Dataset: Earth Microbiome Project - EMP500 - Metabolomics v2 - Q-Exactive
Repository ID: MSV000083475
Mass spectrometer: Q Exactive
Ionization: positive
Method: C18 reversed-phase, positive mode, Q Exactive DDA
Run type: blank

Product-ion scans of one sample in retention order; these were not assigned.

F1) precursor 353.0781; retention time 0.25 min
54.0504  0.06; 80.9479  0.96; 90.9766  1.00; 117.9158  0.08; 158.9639  0.26; 216.9229  0.13; 227.0498  0.09; 227.9583  0.08; 243.2369  0.08; 252.7572  0.11

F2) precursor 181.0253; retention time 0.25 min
89.9556  0.02; 104.9917  0.03; 121.1460  0.02; 121.9773  0.03; 122.9530  0.08; 122.9611  0.03; 139.9879  1.00; 157.0065  0.06; 163.9993  0.06; 164.9749  0.03; 181.0258  0.30

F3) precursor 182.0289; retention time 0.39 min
55.9466  0.04; 61.9155  0.04; 116.9662  0.13; 130.9817  0.18; 136.0757  0.07; 144.9973  0.12; 156.9977  0.12; 159.0130  1.00; 165.0547  0.07; 176.9731  0.05

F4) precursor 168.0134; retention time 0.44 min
115.8886  0.04; 116.9659  0.13; 130.9816  0.56; 140.1066  0.05; 144.9973  1.00; 168.0127  0.04

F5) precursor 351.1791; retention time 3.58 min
90.9767  0.44; 106.9089  0.21; 120.8887  0.23; 140.0722  0.22; 167.1692  0.20; 174.0368  0.23; 235.0937  0.78; 293.1364  0.24; 333.2030  0.42; 351.1767  1.00

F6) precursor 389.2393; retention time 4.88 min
62.9822  0.54; 63.0841  0.07; 149.0681  0.08; 167.9681  0.06; 185.8916  0.07; 189.0615  0.11; 274.7766  0.08; 343.1958  0.16; 360.9236  0.07; 371.2270  0.35; 389.2392  1.00

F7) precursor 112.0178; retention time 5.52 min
70.9420  1.00; 71.9296  0.04; 71.9405  0.14; 88.0041  0.04; 88.9523  0.56; 89.0018  0.29; 98.0073  0.20; 106.9628  0.15

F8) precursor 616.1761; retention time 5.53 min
56.9621  0.05; 126.9278  0.07; 189.0172  0.09; 287.8926  0.10; 498.1491  0.11; 504.4085  0.08; 557.1645  0.46; 616.1755  1.00

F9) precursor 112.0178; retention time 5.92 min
70.9420  1.00; 71.9295  0.04; 71.9405  0.10; 74.0421  0.02; 88.9523  0.59; 89.0018  0.31; 97.0094  0.03; 98.0070  0.15; 106.9629  0.16

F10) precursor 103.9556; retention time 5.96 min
58.0656  0.29; 60.0813  0.18; 60.9581  0.05; 60.9870  0.07; 62.9294  0.77; 78.9971  0.15; 81.0143  0.03; 97.0076  1.00; 99.0033  0.07

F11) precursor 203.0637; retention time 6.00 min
111.9682  0.26; 129.9787  0.11; 147.0439  0.13; 172.1318  0.07; 193.1194  0.06; 203.0638  1.00

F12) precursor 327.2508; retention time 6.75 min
95.0162  0.11; 211.8974  0.06; 270.2260  0.06; 304.1848  0.36; 327.2507  1.00

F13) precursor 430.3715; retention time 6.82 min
57.0703  0.03; 84.8862  0.03; 90.9766  0.29; 91.0497  0.03; 130.1430  0.04; 158.9639  0.22; 226.9516  0.10; 248.2087  0.03; 310.3098  0.23; 311.3134  1.00; 430.3710  0.08

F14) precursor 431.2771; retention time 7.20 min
57.0704  0.56; 90.9767  0.10; 158.9642  0.07; 226.9514  0.07; 263.0467  0.84; 264.0480  0.02; 319.1092  0.75; 375.1719  1.00; 431.2814  0.03

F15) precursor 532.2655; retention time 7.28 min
57.0703  0.23; 110.8583  0.07; 118.0922  0.07; 240.2408  0.07; 263.0464  0.26; 297.1038  0.07; 319.1095  0.47; 375.1718  1.00; 431.2341  0.51; 487.2970  0.32; 532.2645  0.63

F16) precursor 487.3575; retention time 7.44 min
57.0704  0.40; 263.0465  0.41; 319.1092  0.53; 375.1718  1.00; 431.2344  0.19; 487.3603  0.21

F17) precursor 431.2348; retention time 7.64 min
57.0704  0.08; 90.9766  1.00; 115.9132  0.04; 158.9640  0.59; 188.9518  0.05; 207.8460  0.04; 226.9514  0.50; 263.0463  0.23; 319.1091  0.15; 375.1708  0.26

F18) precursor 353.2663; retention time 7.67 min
52.0474  0.04; 80.9479  0.18; 90.9766  0.14; 124.9334  0.04; 158.9639  0.08; 179.7786  0.04; 353.2659  1.00

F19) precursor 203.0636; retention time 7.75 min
52.9848  0.04; 111.0331  0.05; 111.9683  0.19; 129.9789  0.16; 139.0235  0.05; 153.1989  0.07; 155.1314  0.06; 203.0637  1.00

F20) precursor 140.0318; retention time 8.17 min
57.9352  0.12; 72.9374  0.02; 74.0967  1.00; 98.9613  0.05; 98.9838  0.03; 114.0891  0.10; 116.9719  0.77

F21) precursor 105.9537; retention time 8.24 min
64.9276  1.00; 65.0263  0.19; 66.0343  0.10; 96.0523  0.11

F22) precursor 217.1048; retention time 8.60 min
53.0791  0.04; 54.8983  0.04; 57.9921  0.03; 80.9480  1.00; 83.9591  0.04; 90.9767  0.25; 108.1007  0.04; 146.9128  0.04; 217.1047  0.62

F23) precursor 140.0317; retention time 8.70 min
55.0646  0.02; 57.9352  0.07; 67.9456  0.02; 73.0351  0.03; 74.0967  1.00; 98.9614  0.05; 114.0887  0.11; 116.9717  0.46; 131.8761  0.03

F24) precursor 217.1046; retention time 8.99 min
67.9022  0.04; 80.9480  1.00; 90.9768  0.26; 97.9706  0.05; 101.1272  0.05; 217.1044  0.97

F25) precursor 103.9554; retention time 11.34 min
51.3259  0.03; 54.2859  0.03; 62.9294  1.00; 79.7163  0.03; 87.3921  0.03

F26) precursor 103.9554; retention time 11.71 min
60.0812  0.02; 62.9294  1.00

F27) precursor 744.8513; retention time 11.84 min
64.9778  0.63; 90.9766  0.06; 158.9639  0.06; 200.9520  1.00; 226.9510  0.05; 336.9271  0.20; 336.9644  0.02; 404.9141  0.04

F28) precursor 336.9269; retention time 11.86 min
64.9778  1.00; 90.9767  0.02; 200.9521  0.16

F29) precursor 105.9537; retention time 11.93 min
60.9869  0.09; 64.9276  0.50; 78.9972  0.17; 97.0076  1.00; 99.0033  0.10

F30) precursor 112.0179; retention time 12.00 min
70.9420  1.00; 71.9404  0.05; 88.0042  0.05; 88.9524  0.58; 89.0019  0.37; 97.0095  0.02; 98.0072  0.19; 106.9628  0.14

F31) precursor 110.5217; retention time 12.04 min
72.9373  0.07; 77.9989  0.17; 87.0041  1.00; 88.0042  0.10; 90.9476  0.04; 96.0092  0.06; 97.0095  0.04

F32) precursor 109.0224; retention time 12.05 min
67.9352  0.67; 68.9430  0.05; 70.9420  0.02; 72.9373  0.13; 74.9978  0.02; 77.0012  0.08; 77.9989  0.11; 85.9454  0.04; 86.0064  0.71; 87.0040  1.00; 88.9523  0.02; 90.9477  0.09; 95.0116  0.07; 96.0093  0.09

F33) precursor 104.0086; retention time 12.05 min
58.0656  0.02; 60.9869  0.07; 62.9294  0.42; 78.9972  0.17; 97.0076  1.00; 99.0032  0.07

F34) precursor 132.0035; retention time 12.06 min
62.9294  0.22; 72.9374  1.00; 73.0287  0.04; 88.0043  0.35; 89.0020  0.16; 90.9033  0.23; 90.9477  0.57; 97.0094  0.18; 98.0072  0.08; 99.0033  0.22; 103.9554  0.02; 108.9139  0.03; 108.9582  0.14; 113.9637  0.61; 115.9640  0.06; 117.9595  0.03; 121.9661  0.19; 122.0192  0.41

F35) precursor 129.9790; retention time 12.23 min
70.9420  0.13; 71.9295  0.04; 72.9375  0.02; 77.9988  0.05; 78.9972  0.04; 86.0065  0.04; 87.0040  1.00; 88.9525  0.18; 96.0092  0.12; 97.0076  0.28; 106.9630  0.05; 107.9503  0.05; 111.9684  0.09; 113.9637  0.29; 118.9666  0.03; 120.0232  0.07; 125.9608  0.05; 129.9787  0.05
